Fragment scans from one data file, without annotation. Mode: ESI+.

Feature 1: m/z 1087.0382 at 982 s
'83.0320','63';'137.0335','66';'232.2764','73';'527.3362','95';'562.0287','82';'771.4382','97';'813.9730','100'

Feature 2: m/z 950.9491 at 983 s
'172.0560','40';'593.8625','47';'677.6780','100';'679.0405','47'

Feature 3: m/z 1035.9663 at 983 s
'82.1048','10';'153.9441','12';'396.1928','14';'660.9556','15';'1035.9637','100'

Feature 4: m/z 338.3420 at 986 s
'50.8846','3';'57.8377','3';'59.9317','3';'74.2376','3';'79.1661','3';'108.3024','4';'142.9477','100';'338.3403','14'

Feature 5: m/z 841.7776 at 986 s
'84.9436','28';'129.9760','28';'155.9831','28';'452.2190','34';'473.4294','35';'523.7527','28';'549.8138','37';'720.3943','46';'745.2390','32';'776.5221','33';'841.7682','100'

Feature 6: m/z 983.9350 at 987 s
'97.9890','14';'268.8329','15';'270.2226','17';'351.2112','18';'704.2574','18';'974.3651','19';'983.9343','100'

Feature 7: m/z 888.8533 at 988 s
'160.0505','29';'173.8555','27';'211.8644','31';'369.3493','100';'661.1226','35';'668.8308','33'

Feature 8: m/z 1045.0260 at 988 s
'160.1488','78';'192.9643','84';'607.5426','100';'647.6450','86';'794.0318','81';'801.2729','88'

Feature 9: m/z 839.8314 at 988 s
'60.0515','17';'333.1319','24';'369.3494','40';'370.3533','74';'371.3559','100';'423.4536','26';'451.0545','26';'640.1345','32';'799.0475','29'

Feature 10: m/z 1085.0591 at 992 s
'355.7962','59';'368.6936','59';'447.3390','60';'468.0480','57';'546.2089','56';'613.6123','60';'614.1635','58';'785.7679','100';'854.0658','66'

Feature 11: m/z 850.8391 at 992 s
'88.9981','17';'112.0269','17';'288.8339','19';'291.9683','17';'301.2878','32';'369.3512','100';'383.3667','77';'435.3781','19';'745.5559','27'

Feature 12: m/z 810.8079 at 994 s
'105.0727','39';'369.3539','100';'537.4894','58';'638.6037','60'

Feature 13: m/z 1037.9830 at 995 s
'97.0319','14';'314.9091','15';'618.8773','17';'622.7949','18';'649.8301','18';'706.0894','18';'1037.9808','100'

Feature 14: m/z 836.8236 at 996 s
'74.9721','30';'369.3509','100';'506.5953','42';'750.8895','39';'806.5975','43'

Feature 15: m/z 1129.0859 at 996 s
'123.0843','38';'134.8565','42';'269.8558','35';'310.7303','48';'605.5475','63';'689.6464','53';'715.6551','82';'717.6666','47';'761.0823','44';'829.7859','100';'855.8090','65';'922.0750','47'

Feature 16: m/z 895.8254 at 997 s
'107.0704','20';'145.1482','26';'150.1377','22';'200.1352','21';'447.3636','23';'527.4769','28';'737.9492','27';'895.8160','100'

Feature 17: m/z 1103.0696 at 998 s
'200.0801','55';'234.2476','51';'306.1433','63';'356.0180','52';'534.8494','63';'689.6472','67';'717.6694','100';'829.7986','75';'881.6552','65';'919.6638','57';'928.3008','68';'929.1583','58';'1043.8296','72'

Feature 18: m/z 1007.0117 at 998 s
'71.0855','43';'113.9202','46';'143.1675','48';'146.1573','40';'205.1445','50';'238.9747','48';'294.0485','43';'678.2007','47';'733.7395','100'

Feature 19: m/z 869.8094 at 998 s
'159.1827','17';'246.7644','12';'308.2850','16';'501.4587','34';'590.4882','15';'782.8516','18';'869.8039','100'

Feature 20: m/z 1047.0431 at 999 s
'141.0446','81';'195.1781','87';'237.1166','78';'293.0912','92';'352.7716','79';'971.0572','98';'999.3793','100'

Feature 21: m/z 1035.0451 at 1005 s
'72.8746','25';'85.1008','51';'105.0669','29';'484.7412','31';'530.5349','34';'537.6790','34';'691.6571','58';'761.7643','100';'937.3734','37'

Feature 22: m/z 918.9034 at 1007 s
'201.7896','12';'351.7057','10';'369.3505','100';'701.6719','12';'730.9451','12'

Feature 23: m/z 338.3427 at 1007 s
'80.9982','4';'111.1161','6';'142.9476','100';'154.1655','4';'338.3398','18'

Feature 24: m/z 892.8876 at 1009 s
'75.9179','6';'80.0827','7';'161.1317','8';'260.1444','7';'291.9763','8';'369.3500','100';'379.7384','10';'383.3637','7';'602.1006','8'

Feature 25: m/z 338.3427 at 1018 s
'83.0852','9';'111.1166','5';'142.9475','100';'182.0688','5';'338.3409','22'

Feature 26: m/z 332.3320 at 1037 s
'65.9914','2';'70.0205','3';'91.0538','2';'96.9669','2';'149.0593','27';'197.9035','3';'203.1282','3';'221.9079','3';'240.2672','5';'332.3297','100'

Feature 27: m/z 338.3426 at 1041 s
'52.9657','5';'111.1169','5';'142.9477','100';'338.3399','19'

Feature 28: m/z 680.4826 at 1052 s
'327.2109','21';'344.0520','24';'495.2659','30';'551.3237','66';'607.3835','100';'663.4521','100'

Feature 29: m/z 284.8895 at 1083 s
'80.9476','14';'90.9763','13';'164.9293','100';'266.8771','27'

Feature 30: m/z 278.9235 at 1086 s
'57.0700','21';'149.0229','100';'164.9295','36';'167.0336','2';'205.0857','2';'232.9168','4'

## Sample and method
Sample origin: Homo sapiens
Instrument: Thermo Q Exactive Orbitrap
Genotype: empty vector control
Strain: CWR22res
Material: prostate cancer cells
Extract: butanol-methanol 1:1
Run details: condition: CWR22res_EV; chromatography: Reversed phase; Acquity CSH C18 (100 x 2.1mm, 1.7um)
Data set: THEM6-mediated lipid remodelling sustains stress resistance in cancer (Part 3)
